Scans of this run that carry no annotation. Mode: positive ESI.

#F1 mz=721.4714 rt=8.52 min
87.0473 1
108.0859 1
115.0746 1
117.0922 1
144.0797 1
157.1284 1
233.1739 1
299.1469 1
375.2015 1
389.2492 1
433.2414 2
491.2849 1
505.3434 1
563.3744 1
607.3678 1
664.7794 1
688.4442 1
692.4656 2
692.9636 1
693.4693 1
719.4484 1
721.4716 100

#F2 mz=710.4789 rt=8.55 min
87.0421 34
89.0588 32
103.0403 100
115.0734 56
117.0921 53
144.0755 32
161.0820 41
175.1315 42
179.0954 63
375.1969 60
433.2403 35
447.2867 46
491.2847 38
549.3214 57
607.3701 82
641.4241 37
663.4059 37
665.4058 57
666.4099 45
698.5580 33
707.4684 84
707.9761 37

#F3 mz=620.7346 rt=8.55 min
247.9311 6
267.9393 7
287.9498 6
289.9443 9
291.9371 6
329.9549 6
331.9547 14
351.9586 8
353.9516 7
354.9432 6
393.9696 21
413.9776 13
415.9724 16
455.9861 24
457.9847 7
475.9934 28
477.9873 35
540.0052 100
541.0082 12
558.0161 19
559.0186 6
620.7310 26

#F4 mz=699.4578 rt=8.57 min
87.0460 2
108.0847 2
115.0736 3
117.0913 3
157.1193 2
166.0925 2
197.1069 2
226.9457 2
301.1389 3
315.1565 2
331.1655 3
393.2059 2
461.7918 2
535.3402 2
574.8817 2
594.3723 2
639.4254 3
639.7532 2
670.4517 2
670.9482 4
679.4133 2
699.4565 100

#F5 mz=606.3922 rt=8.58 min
103.0764 7
115.0787 7
117.0918 15
157.1243 7
213.0098 7
215.1477 7
255.1531 8
301.1463 10
317.1961 7
327.2276 9
375.2159 7
404.2556 8
447.2880 7
469.2249 7
481.2571 7
487.3187 10
495.2838 7
503.3212 8
565.3835 8
581.6989 7
604.4014 8
606.3915 100

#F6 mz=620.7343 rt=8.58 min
206.9675 8
245.9334 8
269.9373 8
270.0012 7
288.9330 7
289.9436 10
291.9389 8
329.9632 8
331.9536 20
353.9543 7
391.9734 12
393.9690 27
413.9759 19
415.9702 14
455.9851 21
457.9829 11
475.9954 26
477.9886 34
540.0049 100
541.0086 14
558.0145 40
620.7338 15

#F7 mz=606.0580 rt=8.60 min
164.1205 7
166.0848 7
221.0013 7
233.1780 7
339.2419 7
389.2436 8
433.2486 8
439.2359 7
448.2983 8
507.3521 7
532.0359 7
535.3379 7
549.8293 7
551.3701 13
552.0269 7
562.0324 7
576.6992 7
586.5804 7
603.3860 14
603.4421 16
604.0612 7
606.0569 100

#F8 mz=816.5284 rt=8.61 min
97.0654 2
108.0875 3
186.1183 2
233.1707 2
235.1188 3
240.9030 2
271.1466 2
396.0914 3
425.2008 2
444.7863 2
447.2980 3
565.3226 2
587.3607 2
637.2005 2
682.4041 2
741.1050 2
787.5486 2
788.0315 2
791.5405 2
797.4896 2
803.0252 2
816.5286 100

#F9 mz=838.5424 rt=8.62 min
87.0498 4
99.0782 6
107.9649 4
117.0888 11
124.9975 4
151.0663 4
186.1229 7
233.1702 7
319.1322 5
389.2439 5
447.2852 5
505.3284 7
621.4097 5
709.5029 5
779.0340 5
791.8314 5
800.3628 5
810.0405 5
815.5233 5
832.2880 4
837.0032 5
838.5394 100

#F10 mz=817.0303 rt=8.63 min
99.0775 2
103.0382 3
195.1509 2
218.1176 2
244.1632 2
251.1836 3
303.6908 2
305.0225 2
333.1493 3
389.2467 2
449.2487 3
487.3261 2
681.3994 2
739.4524 4
775.9299 2
783.9995 2
787.5285 3
788.0214 3
788.5250 3
793.8302 2
806.5391 2
817.0332 100

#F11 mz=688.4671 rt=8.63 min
81.0743 31
117.0546 64
117.0900 83
175.0977 53
175.1360 43
233.1771 32
313.1603 32
313.1984 40
331.1746 37
332.2032 33
371.2395 30
390.2308 37
447.2560 48
474.2941 29
505.3004 100
506.3066 54
603.3936 33
620.3898 31
621.3783 38
679.4332 49
684.7642 50
685.1070 43

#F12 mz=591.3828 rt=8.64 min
97.0674 7
119.9880 7
144.0791 7
158.9605 10
239.0738 8
240.9160 8
247.0856 6
301.1532 7
311.2795 6
318.8697 7
324.1989 6
330.3197 6
332.2266 6
395.7303 7
405.2141 7
419.2595 6
446.2794 10
448.2522 6
469.3000 12
475.4944 7
551.3900 6
591.3813 100

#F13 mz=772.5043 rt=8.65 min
104.0396 1
108.0851 3
115.0774 2
117.0896 3
157.1235 1
159.1420 1
175.1316 3
233.1735 1
285.1371 1
340.1841 1
360.8478 1
447.2959 1
477.2617 2
574.8922 1
582.9807 1
709.4260 2
711.9313 1
742.9611 1
743.5081 2
743.9978 4
744.5074 2
772.5051 100

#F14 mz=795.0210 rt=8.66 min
97.0695 1
99.0827 1
103.0406 1
108.0870 1
117.0899 3
137.1085 2
175.1311 2
223.1227 1
239.1478 1
338.8471 1
347.1798 1
522.3011 1
563.3788 2
695.4326 2
737.3821 1
747.1147 1
765.5179 3
766.0258 3
792.2802 1
792.4941 2
793.5079 2
795.0203 100

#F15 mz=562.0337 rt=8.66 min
89.0608 14
117.0914 13
124.0859 13
173.0718 13
222.9110 26
233.1663 16
313.1949 15
331.2084 19
336.7316 13
347.1667 13
390.2569 21
407.2229 17
411.8904 16
425.1892 15
447.2861 16
502.3012 13
505.3383 20
523.3100 13
559.3313 12
559.3911 25
559.6752 22
562.0316 100

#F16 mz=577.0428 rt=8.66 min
132.9905 18
133.0881 26
157.1246 15
183.0827 15
232.9993 15
240.9219 26
277.1011 15
300.8776 14
301.1492 16
307.1409 15
327.2238 30
349.1821 19
372.2177 15
393.2130 14
404.1444 15
426.7524 16
448.7663 15
481.2545 14
520.8481 16
556.7203 16
572.5447 15
577.0391 100

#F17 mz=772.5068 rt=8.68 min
99.0796 2
103.0378 2
108.0841 2
117.0910 1
119.0681 1
177.1250 1
201.0806 1
226.9521 2
233.1712 2
273.1842 2
389.2539 1
621.4253 1
651.3853 2
739.4741 2
743.4971 4
744.0034 4
744.4969 2
745.0021 2
748.1536 2
767.4874 1
769.7924 1
772.5049 100

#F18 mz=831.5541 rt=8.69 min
89.0610 4
99.0825 4
119.1080 4
132.9851 4
157.1043 3
175.1302 7
186.1231 7
202.1165 4
273.1891 6
389.2563 5
496.3229 6
496.9698 3
503.3185 4
505.3385 6
507.3333 5
537.3452 5
595.3635 4
761.9719 4
762.4796 6
777.5424 4
827.5528 4
831.5537 100

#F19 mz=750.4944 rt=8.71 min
115.0749 1
117.0919 3
175.1338 1
186.1241 2
215.1457 1
233.1761 1
313.2006 1
317.1490 1
375.1954 1
433.2394 2
505.3350 1
721.4868 2
722.0005 2
722.4874 1
737.4796 1
747.4830 3
747.8182 3
748.1519 2
748.4871 2
748.7112 1
748.8135 2
750.4941 100

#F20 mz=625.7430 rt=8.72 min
89.0573 4
289.9435 4
331.9574 5
455.9934 5
476.0019 5
476.9974 4
478.9930 5
540.0106 12
541.0110 13
558.0223 6
559.0189 4
622.0297 41
623.0346 100
623.3831 6
624.0373 26
625.7386 30

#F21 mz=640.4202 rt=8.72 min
103.0395 8
103.0789 8
117.0887 19
190.1246 8
232.9029 12
298.9780 8
325.2176 10
351.2295 8
367.2267 9
389.2574 10
390.2553 16
460.8309 8
494.2486 8
505.3254 15
513.3049 12
548.0502 8
569.3733 9
582.0564 8
585.3942 9
614.3878 8
637.7355 8
640.4163 100

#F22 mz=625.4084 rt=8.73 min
351.9604 4
393.9724 4
475.9960 5
477.9931 5
540.0092 14
541.0096 6
558.0208 6
622.0318 100
623.0350 41
625.4067 19

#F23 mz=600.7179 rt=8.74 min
81.0711 8
117.0923 24
130.0535 7
157.1246 11
167.1095 8
175.1281 10
183.1076 8
258.1289 7
313.1989 9
343.7144 7
352.2137 7
389.2482 21
398.2169 7
411.2444 7
447.2846 13
483.7861 7
505.3304 8
541.3832 7
541.8273 11
564.3422 7
581.3602 7
600.7155 100

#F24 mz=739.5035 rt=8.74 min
99.0811 46
103.0385 56
115.0755 83
157.1266 53
161.0815 62
233.1744 51
277.1617 38
299.1501 41
375.1942 66
389.2459 40
434.2433 37
447.2908 35
491.2842 45
549.3196 51
607.3675 44
665.4185 44
666.4107 34
670.4517 42
671.4675 36
723.4461 100
736.4758 51
737.4848 35

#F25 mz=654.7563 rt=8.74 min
87.0428 11
108.0867 23
117.0893 19
331.2143 14
333.9842 14
361.1852 11
389.2514 12
419.2676 12
447.2824 23
456.2657 11
505.3360 18
506.8175 11
533.3233 12
561.3740 18
563.3728 11
576.3728 11
598.3854 12
600.0820 11
610.7324 16
636.1503 12
645.7279 12
654.7587 100

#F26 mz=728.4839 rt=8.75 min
87.0502 2
89.0611 2
108.0869 3
175.0947 2
175.1311 7
202.1225 2
206.9471 2
255.1586 2
315.1970 2
389.2123 3
424.7153 2
478.2839 2
505.3206 3
578.3743 2
621.4272 2
699.4733 8
699.9783 6
700.9830 2
703.4654 2
703.7956 3
704.1188 4
728.4803 100

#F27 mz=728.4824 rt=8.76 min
97.0684 1
150.0596 1
157.1028 2
175.0973 1
175.1473 1
186.1231 1
255.1544 2
313.2059 2
389.2198 3
389.2503 2
505.3416 3
608.0283 2
621.3856 1
621.4224 2
651.4387 2
673.7778 2
699.4777 7
699.9796 2
700.4784 2
703.4562 2
703.7886 5
728.4819 100

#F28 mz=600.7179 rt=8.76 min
89.0592 18
103.0386 17
117.0918 17
144.0786 12
205.0839 12
255.1626 19
305.1549 20
313.1983 13
359.2155 13
371.2311 17
389.2510 21
393.2085 20
454.2720 16
469.2903 13
498.3063 16
505.3385 18
541.8411 12
567.3513 11
576.0339 11
582.3972 12
597.3885 23
600.7185 100

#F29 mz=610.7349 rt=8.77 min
107.0872 5
127.1499 5
133.0863 6
186.1219 5
233.1716 6
247.1367 5
301.1545 5
313.1986 6
338.2376 5
389.2439 7
393.2128 6
396.7504 5
438.2342 5
440.2386 5
469.3026 6
527.3287 7
535.3465 5
553.3118 5
608.3753 10
608.7111 6
609.0325 6
610.7320 100

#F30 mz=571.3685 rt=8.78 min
117.0931 29
275.1110 11
290.1754 10
293.0236 9
300.8786 14
313.2005 11
317.2508 9
322.8678 11
331.2113 12
333.1488 10
389.2437 28
390.2437 9
410.2594 12
419.2694 13
439.2641 9
447.2941 11
461.8197 10
505.3402 12
547.3711 11
552.3497 10
565.3167 9
571.3644 100

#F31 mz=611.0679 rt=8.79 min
102.0660 4
117.0923 8
124.0772 5
133.0812 4
157.1231 5
177.1098 5
263.1285 5
322.7051 4
369.2135 4
382.2193 8
389.2136 6
389.2539 4
413.2517 4
440.2637 4
447.2908 6
447.7483 5
447.9418 5
505.3306 7
506.3440 6
594.0978 5
608.3833 5
611.0677 100

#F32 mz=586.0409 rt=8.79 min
99.0836 11
117.0920 17
175.1329 16
255.1590 9
313.1932 15
329.2446 9
347.2067 9
349.1827 11
352.2203 11
389.2552 19
389.3048 11
418.2636 12
429.2783 9
435.2175 11
447.2970 14
476.2977 12
493.2714 10
533.3558 10
534.3513 10
563.3836 9
583.3779 11
586.0434 100

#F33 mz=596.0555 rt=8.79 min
89.0609 7
99.0836 12
100.0258 7
107.0870 7
157.1372 7
224.1376 7
233.1734 15
299.1769 9
329.6921 7
331.2077 8
389.2503 11
390.2483 8
407.2266 7
421.2473 10
425.2541 7
441.1725 8
447.2915 10
505.3339 7
593.0371 9
593.3704 12
593.6974 12
596.0564 100

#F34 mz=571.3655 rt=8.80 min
131.0686 9
133.0819 9
175.1285 10
195.0736 10
231.1190 9
301.2101 11
313.1936 11
331.2082 21
333.1577 24
345.2263 10
389.2493 17
391.1965 11
421.2293 10
423.7685 10
431.2782 12
439.2635 9
447.2924 19
468.2837 9
493.2714 15
505.3255 12
561.2377 9
571.3653 100

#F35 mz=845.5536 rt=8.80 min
87.0472 2
99.0796 2
103.0364 2
126.8405 2
186.1290 2
302.7118 2
331.2150 3
391.2027 3
410.7499 2
458.1392 2
507.2910 2
525.8832 2
563.3615 3
565.3243 2
621.4113 3
784.5001 2
797.1737 3
810.0450 2
841.9032 3
842.5071 3
842.5624 3
845.5539 100

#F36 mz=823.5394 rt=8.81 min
97.0643 2
99.0803 2
103.0391 3
108.0863 2
115.0735 2
117.0888 3
157.1214 2
175.1299 2
233.1707 1
329.2224 1
331.2112 2
389.2418 2
447.2997 3
505.3270 2
579.3290 2
637.3714 1
695.4025 1
778.4080 2
782.1785 1
794.5435 2
820.5259 1
823.5399 100

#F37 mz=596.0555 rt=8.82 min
133.0918 3
227.1045 3
305.1624 5
331.2115 4
380.2477 5
389.2493 5
393.2053 6
402.2401 3
418.7517 4
429.7802 3
445.2680 5
454.2739 4
476.8119 3
505.3322 6
516.4517 4
537.3412 4
564.3884 4
567.3299 4
591.9763 3
593.3609 7
593.4221 4
596.0544 100

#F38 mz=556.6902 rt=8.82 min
103.0382 15
108.0845 14
117.0923 35
133.0857 11
184.8757 13
211.0301 12
226.9668 12
287.1042 12
289.1299 11
300.8809 14
314.6841 11
331.1996 14
347.1719 23
371.2362 11
377.2202 16
403.2431 14
405.2079 18
406.3412 11
447.2926 24
495.8259 11
534.3270 11
556.6884 100

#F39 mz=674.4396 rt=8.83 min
103.0376 6
144.0791 7
157.1220 5
263.8347 5
359.2161 5
380.2301 5
481.2732 6
484.2765 5
509.2876 5
511.3458 5
513.8212 6
579.3645 5
614.7502 19
615.0696 12
615.4169 6
620.0818 6
641.4340 7
670.9488 17
671.4570 17
671.7448 6
671.9606 7
674.4389 100

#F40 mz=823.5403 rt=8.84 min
117.0900 3
151.0860 2
175.1308 6
194.1009 2
215.1654 2
255.1566 2
256.1546 2
295.1854 2
347.1657 2
377.1662 3
389.2531 6
447.2901 2
463.2472 2
475.8241 2
563.3464 3
637.3605 2
753.4697 3
781.5081 4
794.5284 4
804.8636 2
821.0178 2
823.5378 100

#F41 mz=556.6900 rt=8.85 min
147.0098 42
175.1302 32
203.1432 24
240.9173 48
249.1023 23
301.2004 28
313.2118 36
335.2192 23
342.7296 26
345.2016 23
347.1715 24
363.2097 22
371.2354 35
389.2497 58
431.2635 26
445.2961 25
447.2912 37
490.3027 23
503.3186 29
506.3353 26
537.3456 26
556.6892 100

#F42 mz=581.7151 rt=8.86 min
161.0687 6
166.0940 7
240.9157 10
271.9265 7
301.1407 10
363.2069 8
389.2435 7
425.2529 9
447.2863 7
495.3568 7
505.3304 10
541.3486 7
564.3702 6
579.0257 7
579.3502 11
581.7143 100

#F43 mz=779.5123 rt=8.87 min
87.0461 1
103.0400 2
108.0847 1
117.0910 2
157.1208 2
186.1234 1
357.1978 1
375.1962 2
389.2612 2
433.2419 2
447.2909 2
491.2721 2
563.3740 1
621.4196 2
665.4084 2
722.8088 1
737.4717 1
738.5054 1
750.5051 2
751.0109 1
751.5145 1
779.5135 100

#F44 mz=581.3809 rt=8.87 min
109.0791 6
119.0709 7
137.1061 7
184.9893 8
233.1722 8
308.1659 7
331.2112 8
338.2052 7
344.1885 7
345.1888 7
361.1820 8
371.0831 8
389.2521 11
480.3098 7
487.3265 7
510.3123 7
535.0119 8
539.6662 8
541.3516 8
579.0270 7
579.3536 7
581.3807 100

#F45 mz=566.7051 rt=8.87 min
87.0814 7
99.0834 7
157.1008 7
158.9660 12
186.1212 7
226.9484 7
319.0295 7
323.1868 6
328.6960 6
363.1919 8
403.7472 6
405.2359 7
410.2456 7
415.6914 6
447.2811 10
468.2770 6
505.3323 7
505.8064 8
507.2675 7
537.3195 9
542.6861 6
566.7051 100

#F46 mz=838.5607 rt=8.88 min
99.0813 3
115.0733 4
117.0904 3
133.0872 3
147.0979 3
159.1368 2
177.1131 3
186.1239 5
197.1194 2
226.9466 3
273.1868 2
302.1995 2
389.2530 3
448.2980 3
498.1303 2
549.3427 2
621.4179 3
623.4012 3
783.5046 3
784.4986 2
808.9010 2
838.5603 100

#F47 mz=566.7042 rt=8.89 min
87.0516 12
124.0813 11
156.0770 10
158.9628 38
226.9496 11
233.0992 10
312.3220 12
322.2152 10
371.2440 18
377.2238 13
383.2877 13
387.2238 11
389.2426 11
402.2397 14
403.2651 10
410.2593 15
421.2503 11
432.2686 12
435.2664 10
438.2741 10
551.3268 10
566.7018 100

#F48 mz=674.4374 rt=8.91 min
115.0744 13
117.0904 14
175.1372 7
313.1997 8
361.1891 8
438.2908 8
449.2628 10
497.7884 7
563.3743 14
569.3149 9
569.5985 8
619.3926 7
619.7360 9
621.4263 7
623.3935 7
628.2896 8
631.7225 7
652.9130 7
662.1856 7
671.4573 10
672.4269 8
674.4368 100

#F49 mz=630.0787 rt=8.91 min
99.0834 6
117.0889 8
175.1319 9
329.1980 6
331.0994 25
331.2032 7
333.1088 8
343.1030 7
353.2138 6
387.2499 7
419.2224 8
493.3021 7
505.2856 6
520.3257 8
523.2639 9
553.3194 10
627.3826 11
627.4444 7
627.7255 7
628.0606 9
628.3888 7
630.0757 100

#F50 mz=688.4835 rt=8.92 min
99.0789 24
115.0745 20
117.0908 52
175.1333 31
197.1152 20
233.1738 30
313.1989 52
331.2094 31
371.2404 26
387.2330 22
389.2515 100
390.2533 29
445.2757 20
447.2907 72
448.2946 23
503.3202 20
505.3379 52
563.3752 67
621.4158 46
645.0865 23
679.4603 30
686.4468 21

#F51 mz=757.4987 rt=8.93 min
103.0361 2
108.0907 2
112.9983 2
117.0916 3
157.1178 2
175.1350 4
176.1398 2
205.1456 2
389.2159 2
447.2867 2
505.3367 2
563.3828 2
644.7604 2
680.4354 2
699.4753 2
699.9810 2
728.5005 2
728.9910 5
729.5054 2
738.4776 2
755.4686 2
757.4984 100

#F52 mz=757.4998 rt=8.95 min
108.0889 1
115.0772 2
117.0890 2
175.1289 2
177.1226 2
186.1252 2
233.1720 2
313.1930 1
389.2113 1
429.2878 3
447.2873 3
448.2747 2
505.3232 3
563.3688 1
564.3486 1
728.4941 5
729.0015 3
729.4974 2
737.4909 2
755.1394 1
755.4537 3
757.4998 100

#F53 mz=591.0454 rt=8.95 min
108.0840 15
117.0903 46
233.1144 15
313.1994 15
321.2419 16
333.1509 16
377.1833 18
389.2517 20
396.4636 15
410.2595 15
434.2798 15
435.2165 16
447.2994 16
453.2918 16
497.3038 23
505.3374 18
542.3201 15
565.3199 17
571.3801 18
589.3552 17
589.3935 16
591.0492 100

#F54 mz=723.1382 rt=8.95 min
102.0678 8
103.0402 6
133.0864 6
157.1244 11
175.1337 6
206.0835 6
225.1225 6
242.2472 5
283.1965 6
349.1780 7
410.2415 6
434.7397 6
448.2537 7
483.2879 6
521.3038 6
542.3278 6
570.3011 6
621.4119 6
663.4335 6
720.9880 12
721.4854 52
723.1364 100

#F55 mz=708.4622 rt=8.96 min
99.0783 7
115.0740 5
157.1226 6
166.0875 9
177.1072 11
324.1881 6
389.2585 9
433.2796 5
435.2578 7
463.2810 6
491.2961 6
493.2938 6
520.8158 5
527.3237 8
649.1061 5
649.4305 9
670.4490 16
670.9523 9
671.4544 5
704.3340 5
706.4664 30
708.4612 100

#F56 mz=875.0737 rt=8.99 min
97.0615 3
99.0794 4
117.0894 8
175.1312 3
186.1184 3
201.1307 3
233.1717 6
237.1197 3
251.1835 5
391.1928 5
493.3011 3
547.2941 4
605.1269 4
657.4162 4
665.4277 4
751.1837 3
772.5352 5
793.5219 4
797.4775 4
827.6205 3
872.5895 4
875.0743 100

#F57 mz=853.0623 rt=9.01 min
99.0794 5
117.0907 4
157.0995 3
172.1053 2
175.1294 3
221.1433 3
233.1709 3
393.2520 2
405.2370 2
447.2915 2
487.3351 2
505.3354 4
506.3320 2
565.3508 2
621.4167 2
695.4175 2
777.8364 2
784.5206 2
811.5198 2
812.4885 2
820.0345 3
853.0612 100

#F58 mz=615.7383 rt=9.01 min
89.0626 4
99.0814 5
103.0369 10
115.0766 4
154.0595 5
196.9156 5
309.6787 4
329.2407 17
330.2476 9
349.1879 5
373.2209 4
389.2384 5
390.2439 6
393.2109 4
395.2164 4
429.2841 4
433.2499 5
447.2892 13
505.8161 6
563.3758 10
613.4495 5
615.7350 100

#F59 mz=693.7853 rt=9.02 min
117.0931 6
157.1233 6
166.0894 5
175.1342 7
313.1879 4
331.2019 4
389.2526 4
390.7212 4
447.2910 8
505.3241 4
506.3289 4
549.3463 5
563.3714 4
621.4160 7
622.3786 4
625.3948 4
634.0906 4
634.4345 6
679.4759 3
690.7659 7
691.4817 4
693.7836 100

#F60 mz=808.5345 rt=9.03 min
103.0401 2
117.0909 2
157.1028 2
157.1236 2
161.0800 1
175.1313 3
215.1507 1
233.1738 2
234.1789 1
313.1993 1
390.2521 1
415.2272 2
447.2928 2
505.3430 1
563.3742 2
665.4055 2
771.5067 1
779.5293 2
780.5409 1
781.4825 1
786.5361 2
808.5323 100

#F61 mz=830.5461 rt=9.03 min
117.0908 2
175.1306 2
186.1236 2
215.1420 2
233.1724 1
303.1362 2
313.1986 2
419.2154 1
447.2845 2
477.2675 2
563.3805 2
709.4376 2
710.4402 2
737.5039 2
768.4782 2
786.1785 2
795.0798 2
801.5483 1
802.5467 2
825.5021 4
826.5633 2
830.5453 100

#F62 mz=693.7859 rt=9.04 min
89.0607 4
99.0796 4
115.0745 5
117.0909 6
133.0899 5
195.0954 4
313.1980 4
318.1921 4
329.2433 4
363.1906 4
389.2539 6
395.7365 4
402.2469 5
503.3185 4
505.3290 5
623.3863 4
632.4126 4
634.0880 6
634.4277 5
679.4683 5
688.4459 4
693.7868 100

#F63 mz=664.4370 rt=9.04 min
115.0739 4
175.1264 4
177.1120 4
313.2001 6
331.1917 4
361.2098 4
389.2428 4
405.2475 4
410.2539 4
432.2797 4
438.2354 4
440.2482 4
447.2883 5
503.3184 4
567.3343 4
579.3621 3
581.3561 3
661.4701 4
661.7448 4
662.4226 4
662.7518 4
664.4357 100

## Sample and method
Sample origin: Mus musculus
MS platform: maXis
This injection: time: day after treatment: d13; treatment stage: Post-treatment; method: C18 reverse phase, positive ESI LC-MS/MS; treatment: 3SL in drinking water; material: feces
Accession: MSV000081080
